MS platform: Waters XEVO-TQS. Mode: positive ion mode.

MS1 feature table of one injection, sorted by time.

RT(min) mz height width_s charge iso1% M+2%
16.45 181.668 4.0e6 16 - - -
16.45 514.255 3.0e6 28 - - -
16.45 181.604 2.5e6 19 - - -
16.45 514.383 2.4e6 25 - - -
16.45 337.144 2.0e6 66 - - -
16.45 514.063 1.9e6 28 - - -
16.45 514.447 1.8e6 35 - - -
16.45 486.731 1.5e6 25 - - -
16.45 368.252 1.5e6 60 - - -
16.45 513.743 1.4e6 38 - - -
16.45 161.441 1.3e6 19 - - -
16.45 166.946 1.2e6 22 - - -
16.45 763.183 1.0e6 19 - - -
16.51 514.319 2.8e6 22 - - -
16.51 513.871 2.3e6 28 - - -
16.51 486.283 2.2e6 41 - - -
16.51 250.924 2.0e6 111 - - -
16.51 422.595 1.7e6 22 - - -
16.51 252.909 1.7e6 57 - - -
16.56 514.191 3.3e6 25 - - -
16.56 513.999 2.6e6 25 - - -
16.56 513.807 2.0e6 19 - - -
16.56 180.579 1.9e6 44 - - -
16.56 514.127 1.9e6 38 - - -
16.56 514.575 1.6e6 25 - - -
16.56 144.479 1.6e6 19 - - -
16.56 313.717 1.2e6 35 - - -
16.61 250.476 1.6e6 41 - - -
16.67 513.935 2.1e6 32 - - -
16.67 341.752 1.9e6 32 - - -
16.67 505.805 1.8e6 22 - - -
16.67 368.444 1.4e6 41 - - -
16.67 371.004 1.2e6 32 - - -
16.72 394.495 1.7e6 38 - - -
16.72 163.681 1.7e6 25 - - -
16.72 514.767 1.6e6 28 - - -
16.72 434.948 1.5e6 60 - - -
16.72 407.937 1.5e6 28 - - -
16.72 457.031 1.4e6 25 - - -
16.77 270.191 2.3e6 28 - - -
16.77 346.105 1.8e6 19 - - -
16.77 408.001 1.8e6 16 - - -
16.77 346.169 1.5e6 25 - - -
16.77 369.596 1.2e6 19 - - -
16.82 191.845 1.7e6 19 - - -
16.82 368.060 1.5e6 44 - - -
16.82 339.960 1.4e6 25 - - -
16.82 385.982 1.4e6 47 - - -
16.82 252.525 1.3e6 35 - - -
16.82 367.868 1.3e6 32 - - -
16.82 359.547 1.2e6 16 - - -
16.88 146.847 1.5e6 19 - - -
16.88 334.135 1.4e6 28 - - -
16.88 311.540 9.8e5 25 - - -
16.93 804.532 1.8e6 25 - - -
16.93 192.037 1.7e6 25 - - -
16.98 422.403 2.3e6 35 - - -
16.98 343.929 1.9e6 19 - - -
16.98 356.538 1.2e6 16 - - -
17.03 804.084 2.1e6 28 - - -
17.03 407.873 1.6e6 28 - - -
17.03 180.515 1.6e6 60 - - -
17.03 361.979 1.3e6 35 - - -
17.09 370.876 2.0e6 16 - - -
17.09 252.973 1.7e6 35 - - -
17.09 407.809 1.7e6 19 - - -
17.09 148.703 1.3e6 16 - - -
17.19 623.197 2.1e6 28 - - -
17.19 535.313 1.4e6 35 - - -
17.19 334.199 1.3e6 16 - - -
17.25 803.956 2.0e6 70 - - -
17.25 270.191 1.8e6 41 - - -
17.25 339.256 1.2e6 19 - - -
17.25 367.996 1.1e6 19 - - -
17.30 358.330 2.6e6 66 - - -
17.30 394.623 1.9e6 38 - - -
17.30 431.940 1.8e6 19 - - -
17.30 337.144 1.6e6 19 - - -
17.30 521.039 1.6e6 19 - - -
17.30 395.327 1.4e6 22 - - -
17.35 252.909 1.8e6 47 - - -
17.35 521.231 1.8e6 22 - - -
17.35 804.148 1.7e6 38 - - -
17.35 124.700 1.5e6 25 - - -
17.35 341.560 1.4e6 28 - - -
17.35 250.476 1.4e6 19 - - -
17.40 338.104 2.1e6 32 - - -
17.40 760.366 1.4e6 19 - - -
17.40 672.035 1.3e6 28 - - -
17.46 124.636 1.5e6 22 - - -
17.51 339.896 2.8e6 16 - - -
17.51 803.764 1.5e6 35 - - -
17.56 178.531 3.1e6 79 - - -
17.56 267.375 1.9e6 47 - - -
17.56 353.850 1.7e6 32 - - -
17.56 341.624 1.3e6 38 - - -
17.61 178.467 2.0e6 130 - - -
17.61 760.110 1.8e6 22 - - -
17.61 421.507 1.6e6 16 - - -
17.61 361.403 1.4e6 35 - - -
17.67 267.567 2.9e6 60 - - -
17.67 269.487 2.5e6 117 - - -
17.67 161.505 2.1e6 133 - - -
17.67 250.860 2.1e6 44 - - -
17.67 180.579 2.0e6 41 - - -
17.67 386.046 2.0e6 28 - - -
17.67 356.794 2.0e6 63 - - -
17.72 178.979 5.1e6 63 - - -
17.72 269.935 3.7e6 35 - - -
17.72 341.752 2.1e6 35 - - -
17.72 782.001 1.6e6 13 - - -
17.72 356.922 1.5e6 22 - - -
17.77 179.107 5.0e6 82 - - -
17.77 358.266 2.5e6 57 - - -
17.77 333.623 1.8e6 38 - - -
17.83 178.659 4.4e6 142 - - -
17.83 358.458 3.7e6 60 - - -
17.83 269.871 3.1e6 63 - - -
17.83 270.127 2.9e6 70 - - -
17.83 267.439 2.9e6 73 - - -
17.83 796.915 1.7e6 13 - - -
17.83 550.291 1.7e6 22 - - -
17.88 269.679 3.4e6 76 - - -
17.88 164.001 2.4e6 32 - - -
17.93 178.851 4.7e6 85 - - -
17.93 179.043 4.4e6 142 - - -
17.93 161.953 4.1e6 44 - - -
17.93 179.235 3.4e6 139 - - -
17.93 267.631 3.2e6 82 - - -
17.93 267.503 2.6e6 73 - - -
17.98 179.171 5.9e6 89 - - -
17.98 796.019 4.2e6 25 - - -
17.98 796.147 3.4e6 25 - - -
17.98 269.807 3.3e6 60 - - -
17.98 305.332 3.2e6 41 - - -
17.98 270.063 3.1e6 76 - - -
17.98 162.017 2.9e6 142 - - -
17.98 370.940 2.6e6 16 - - -
18.04 810.421 4.8e6 25 - - -
18.04 796.211 3.3e6 28 - - -
18.04 146.463 3.3e6 28 - - -
18.04 796.595 3.2e6 25 - - -
18.09 810.229 4.8e6 32 - - -
18.09 408.193 4.5e6 89 - - -
18.09 810.101 3.9e6 38 - - -
18.09 414.722 3.6e6 25 - - -
18.09 810.805 3.4e6 19 - - -
18.09 796.083 3.2e6 38 - - -
18.09 796.467 3.2e6 32 - - -
18.09 252.973 2.8e6 32 - - -
18.14 434.820 5.3e6 79 - - -
18.14 810.485 4.3e6 19 - - -
18.14 154.016 4.3e6 127 - - -
18.14 190.949 3.7e6 22 - - -
18.14 359.227 3.4e6 44 - - -
18.14 416.962 3.4e6 47 - - -
18.14 119.964 3.3e6 32 - - -
18.19 336.696 7.3e6 161 - - -
18.19 810.549 4.8e6 25 - - -
18.19 796.275 4.4e6 35 - - -
18.19 810.357 4.3e6 35 - - -
18.19 359.099 4.3e6 85 - - -
18.19 407.681 4.3e6 60 - - -
18.19 824.503 4.2e6 32 - - -
18.19 824.055 3.5e6 25 - - -
18.19 276.016 3.5e6 32 - - -
18.19 250.860 3.5e6 16 - - -
18.19 810.037 3.4e6 32 - - -
18.19 234.026 3.3e6 25 - - -
18.19 796.531 3.2e6 38 - - -
18.19 431.940 3.2e6 41 - - -
18.19 364.283 3.1e6 28 - - -
18.19 416.770 3.0e6 32 - - -
18.19 139.998 2.9e6 22 - - -
18.19 435.140 2.9e6 22 - - -
18.19 252.653 2.8e6 47 - - -
18.25 336.568 7.7e6 47 - - -
18.25 337.272 6.7e6 174 - - -
18.25 358.971 5.4e6 161 - - -
18.25 358.778 5.3e6 101 - - -
18.25 364.155 5.1e6 177 - - -
18.25 358.714 4.7e6 114 - - -
18.25 408.129 4.1e6 120 - - -
18.25 414.850 3.9e6 73 - - -
18.25 166.690 3.9e6 57 - - -
18.25 824.375 3.8e6 35 - - -
18.25 431.684 3.5e6 25 - - -
18.25 250.988 3.3e6 47 - - -
18.25 224.169 3.1e6 16 - - -
18.25 810.677 3.0e6 32 - - -
18.25 223.721 2.8e6 28 - - -
18.25 149.919 2.7e6 25 - - -
18.30 407.745 5.8e6 101 - - -
18.30 336.504 5.3e6 120 - - -
18.30 359.034 5.1e6 63 - - -
18.30 122.332 5.0e6 79 - - -
18.30 417.090 4.7e6 32 - - -
18.30 408.257 4.3e6 44 - - -
18.30 318.965 4.1e6 38 - - -
18.30 823.991 4.1e6 32 - - -
